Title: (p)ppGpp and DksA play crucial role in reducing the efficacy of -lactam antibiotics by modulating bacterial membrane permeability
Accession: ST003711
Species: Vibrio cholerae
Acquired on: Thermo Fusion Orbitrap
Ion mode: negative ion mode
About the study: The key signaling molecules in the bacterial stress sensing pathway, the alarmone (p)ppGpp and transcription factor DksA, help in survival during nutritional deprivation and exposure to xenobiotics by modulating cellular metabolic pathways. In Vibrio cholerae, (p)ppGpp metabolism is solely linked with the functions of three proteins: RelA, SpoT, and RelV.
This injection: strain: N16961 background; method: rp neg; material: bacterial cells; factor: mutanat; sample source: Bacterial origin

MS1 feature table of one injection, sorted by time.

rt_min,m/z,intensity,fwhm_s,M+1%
6.99,281.854,3.2e3,12,-
6.99,193.009,3.0e3,14,-
7.02,433.837,4.8e3,32,-
7.02,342.897,3.6e3,14,-
7.02,215.093,3.1e3,9,-
7.05,155.071,1.2e4,7,-
7.05,340.900,1.1e4,174,-
7.05,460.856,5.6e3,55,-
7.05,181.977,4.7e3,16,-
7.05,361.872,4.6e3,32,-
7.05,118.992,4.2e3,83,-
7.05,233.861,4.1e3,46,-
7.05,68.996,4.0e3,19,-
7.05,616.862,3.8e3,23,-
7.05,222.950,3.5e3,21,-
7.05,127.001,3.1e3,39,-
7.05,425.877,2.9e3,9,-
7.08,165.019,3.1e4,12,-
7.08,212.979,1.2e4,69,-
7.08,228.963,5.6e3,214,-
7.08,88.988,4.6e3,27,-
7.08,153.056,4.5e3,14,-
7.08,456.862,4.2e3,90,-
7.08,281.925,3.9e3,23,-
7.08,146.944,3.7e3,30,-
7.08,216.877,3.0e3,25,-
7.11,154.014,1.4e4,34,-
7.14,384.251,1.6e4,7,-
7.14,381.868,5.4e3,30,-
7.14,289.934,4.4e3,32,-
7.14,383.865,4.3e3,34,-
7.14,173.118,4.2e3,32,-
7.14,135.045,4.2e3,12,-
7.14,174.829,3.8e3,23,-
7.17,401.241,3.2e4,7,-
7.17,349.907,4.2e3,14,-
7.17,218.982,4.1e3,16,-
7.17,200.920,3.8e3,19,-
7.17,159.982,3.4e3,27,-
7.17,177.040,3.4e3,16,-
7.17,385.939,3.2e3,21,-
7.17,329.849,3.0e3,21,-
7.20,168.989,2.6e4,92,-
7.20,207.012,2.3e4,11,-
7.20,114.990,8.2e3,19,-
7.20,200.998,5.7e3,83,-
7.20,476.874,5.4e3,28,-
7.20,269.845,2.7e3,11,-
7.22,210.950,5.1e3,11,-
7.25,444.247,2.2e4,5,-
7.25,215.093,5.7e3,12,-
7.25,321.905,3.4e3,16,-
7.25,342.897,2.9e3,18,-
7.28,199.059,1.1e4,9,-
7.28,222.950,3.8e3,19,-
7.28,420.900,2.6e3,25,-
7.31,121.944,2.7e4,34,-
7.31,167.035,1.1e4,9,-
7.31,485.887,6.0e3,96,-
7.31,456.879,4.8e3,25,-
7.31,718.856,4.4e3,12,-
7.31,331.023,4.1e3,27,-
7.31,553.875,4.0e3,25,-
7.31,236.999,3.9e3,32,-
7.31,299.931,3.6e3,23,-
7.31,453.927,3.4e3,14,-
7.31,206.922,2.9e3,16,-
7.34,332.922,8.1e3,87,-
7.34,187.061,6.8e3,11,-
7.34,114.019,4.5e3,55,-
7.34,239.988,2.8e3,23,-
7.37,90.995,1.1e4,18,-
7.37,251.060,9.7e3,9,-
7.37,428.872,3.2e3,14,-
7.37,528.843,3.1e3,14,-
7.37,306.924,3.1e3,18,-
7.40,91.012,1.0e4,67,-
7.40,149.024,6.2e3,21,-
7.40,234.984,5.2e3,14,-
7.40,126.979,4.4e3,39,-
7.40,464.879,3.5e3,35,-
7.40,322.893,3.4e3,14,-
7.43,154.974,2.5e4,74,-
7.43,140.986,1.6e4,321,-
7.43,91.235,8.0e3,30,-
7.43,90.774,6.4e3,25,-
7.43,162.940,5.1e3,60,-
7.43,548.874,4.7e3,97,-
7.43,562.824,3.3e3,18,-
7.46,101.024,3.4e4,105,-
7.46,231.944,1.4e4,222,-
7.46,91.014,1.3e4,35,-
7.46,90.994,1.1e4,41,-
7.46,511.853,4.8e3,28,-
7.46,330.899,4.8e3,27,-
7.46,76.988,4.6e3,11,-
7.46,461.881,4.2e3,27,-
7.46,117.919,3.7e3,14,-
7.46,515.906,3.3e3,53,-
7.49,349.912,6.4e3,151,-
